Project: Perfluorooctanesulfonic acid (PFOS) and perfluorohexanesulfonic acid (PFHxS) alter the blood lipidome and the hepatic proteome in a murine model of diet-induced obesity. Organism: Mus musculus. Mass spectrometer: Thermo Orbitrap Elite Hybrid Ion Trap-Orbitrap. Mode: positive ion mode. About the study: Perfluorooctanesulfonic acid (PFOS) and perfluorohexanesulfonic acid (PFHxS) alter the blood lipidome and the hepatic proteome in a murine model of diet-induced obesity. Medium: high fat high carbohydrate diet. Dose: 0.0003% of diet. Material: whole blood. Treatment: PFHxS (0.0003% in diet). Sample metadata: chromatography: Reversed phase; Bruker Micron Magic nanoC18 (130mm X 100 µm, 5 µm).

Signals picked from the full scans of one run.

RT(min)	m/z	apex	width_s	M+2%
50.38	667.175	7.1e4	51	-
50.38	799.180	6.0e4	51	-
50.38	841.152	5.5e4	38	59
50.38	631.112	5.5e4	38	38
50.38	619.134	5.1e4	47	-
50.38	489.092	3.4e4	44	-
50.38	765.154	3.3e4	27	-
50.38	766.159	3.2e4	38	-
50.38	433.064	3.1e4	38	-
50.38	471.095	2.8e4	67	-
50.38	860.325	2.4e4	19	-
50.38	1044.262	2.4e4	51	-
50.38	483.076	2.3e4	52	-
50.38	493.387	2.2e4	71	-
50.38	1062.230	2.2e4	38	-
50.38	582.102	2.1e4	34	-
50.38	517.123	1.9e4	67	-
50.38	877.197	1.7e4	55	-
50.38	390.111	1.7e4	31	-
50.38	623.615	1.7e4	51	-
50.38	579.534	1.6e4	51	-
50.38	1057.275	1.5e4	23	-
50.38	531.102	1.5e4	27	-
50.38	459.136	1.4e4	59	-
50.45	776.233	5.6e6	40	55
50.45	725.164	1.6e6	38	42
50.45	758.221	1.2e6	40	42
50.45	1077.261	6.1e5	31	83
50.45	1003.242	4.8e5	38	72
50.45	815.212	2.7e5	47	53
50.45	763.177	2.6e5	23	39
50.45	462.147	2.6e5	40	18
50.45	565.566	2.4e5	55	6
50.45	1072.305	2.4e5	44	85
50.45	855.204	2.3e5	38	55
50.45	924.268	2.1e5	44	61
50.45	651.144	2.0e5	47	-
50.45	601.178	1.9e5	52	20
50.45	998.286	1.9e5	44	81
50.45	579.106	1.4e5	42	-
50.45	797.159	1.3e5	23	46
50.45	906.257	1.2e5	40	60
50.45	653.123	1.2e5	47	37
50.45	470.099	9.7e4	67	-
50.45	617.154	9.2e4	53	31
50.45	850.249	8.2e4	48	52
50.45	638.092	8.1e4	55	-
50.45	553.389	7.8e4	44	-
50.45	1225.298	7.8e4	38	104
50.45	707.167	7.8e4	39	53
50.45	711.111	6.0e4	55	34
50.45	1146.324	5.9e4	36	97
50.45	623.039	5.9e4	59	36
50.45	801.160	5.9e4	47	-
50.45	803.168	5.8e4	52	55
50.45	767.173	5.4e4	34	39
50.45	767.135	5.4e4	42	52
50.45	802.161	5.0e4	38	-
50.45	911.212	4.9e4	27	50
50.45	645.203	4.5e4	56	35
50.45	639.628	3.9e4	80	-
50.45	980.276	3.9e4	32	54
50.45	691.136	3.8e4	52	41
50.45	1220.343	3.7e4	23	98
50.45	537.535	3.7e4	60	-
50.45	433.047	3.5e4	43	-
50.45	565.053	3.4e4	47	-
50.45	624.199	3.4e4	19	-
50.45	523.115	3.3e4	38	-
50.45	751.193	3.3e4	55	53
50.45	728.143	3.3e4	23	-
50.45	795.219	2.9e4	48	-
50.45	541.120	2.9e4	80	-
50.45	765.211	2.6e4	38	41
50.45	796.220	2.6e4	19	-
50.45	985.232	2.5e4	23	-
50.45	762.180	2.5e4	56	-
50.45	790.245	2.5e4	19	-
50.45	603.139	2.5e4	56	-
50.45	639.071	2.4e4	67	51
50.45	654.142	2.4e4	47	-
50.45	596.136	2.3e4	34	-
50.45	713.090	2.3e4	51	-
50.45	647.165	2.3e4	42	-
50.45	689.229	2.2e4	27	-
50.45	812.614	2.2e4	53	-
50.45	989.189	2.0e4	38	-
50.45	817.256	2.0e4	35	-
50.45	633.149	1.9e4	47	-
50.45	1299.318	1.9e4	43	107
50.45	669.155	1.9e4	51	-
50.45	684.201	1.9e4	31	-
50.45	832.293	1.8e4	27	-
50.45	836.197	1.8e4	44	-
50.45	702.211	1.7e4	27	-
50.45	786.130	1.7e4	55	-
50.45	563.165	1.7e4	42	-
50.45	563.110	1.7e4	51	-
50.45	1118.281	1.6e4	43	-
50.45	833.294	1.6e4	24	-
50.45	677.121	1.6e4	12	-
50.45	825.212	1.6e4	19	-
50.45	1158.401	1.6e4	16	-
50.45	803.241	1.6e4	24	-
50.45	509.105	1.6e4	63	-
50.45	802.180	1.5e4	42	-
50.45	950.197	1.5e4	55	-
50.45	551.502	1.5e4	64	-
50.45	686.181	1.4e4	56	-
50.45	787.108	1.4e4	55	-
50.45	559.132	1.3e4	48	-
50.45	618.117	1.3e4	36	-
50.51	791.246	2.3e4	23	-
50.64	468.102	9.9e5	61	-
50.64	469.099	5.3e5	68	-
50.85	734.568	3.5e4	133	-
50.85	774.600	1.9e4	94	-
50.85	615.193	1.7e4	41	-
50.85	768.553	1.6e4	67	-
50.92	780.550	2.7e4	95	-
50.92	810.597	1.7e4	67	-
50.92	732.552	1.5e4	95	-
50.99	786.598	1.5e5	116	-
50.99	784.584	3.7e4	89	-
50.99	804.549	2.5e4	83	-
50.99	790.556	1.5e4	75	-
51.06	760.584	7.1e5	101	8
51.06	782.567	2.6e5	116	-
51.06	758.569	2.0e5	116	-
51.06	788.614	7.8e4	90	-
51.06	808.582	3.5e4	86	-
51.06	806.567	2.6e4	166	-
51.06	753.612	2.3e4	105	-
51.06	735.572	1.7e4	90	-
51.13	353.343	1.2e5	75	-
51.13	756.552	1.4e4	113	-
51.54	703.573	3.0e4	175	-
52.07	399.080	7.2e4	15	-
52.07	504.344	1.6e4	63	-
52.10	478.329	1.0e5	17	2
52.10	506.360	1.7e4	67	-
52.16	395.367	2.4e4	111	-
52.33	395.102	1.2e5	47	-
52.33	393.086	6.4e4	19	-
52.33	471.131	2.4e4	19	-
52.53	451.164	3.7e5	50	2
52.53	473.146	1.9e5	48	-
52.53	433.153	2.4e4	46	-
52.85	489.111	3.3e4	37	-
52.85	577.518	1.4e4	64	-
53.01	520.339	1.9e4	76	-
53.16	496.340	1.4e4	76	-
53.50	777.233	4.4e5	100	-
53.50	778.231	3.7e5	93	17
53.63	924.269	1.4e4	90	-
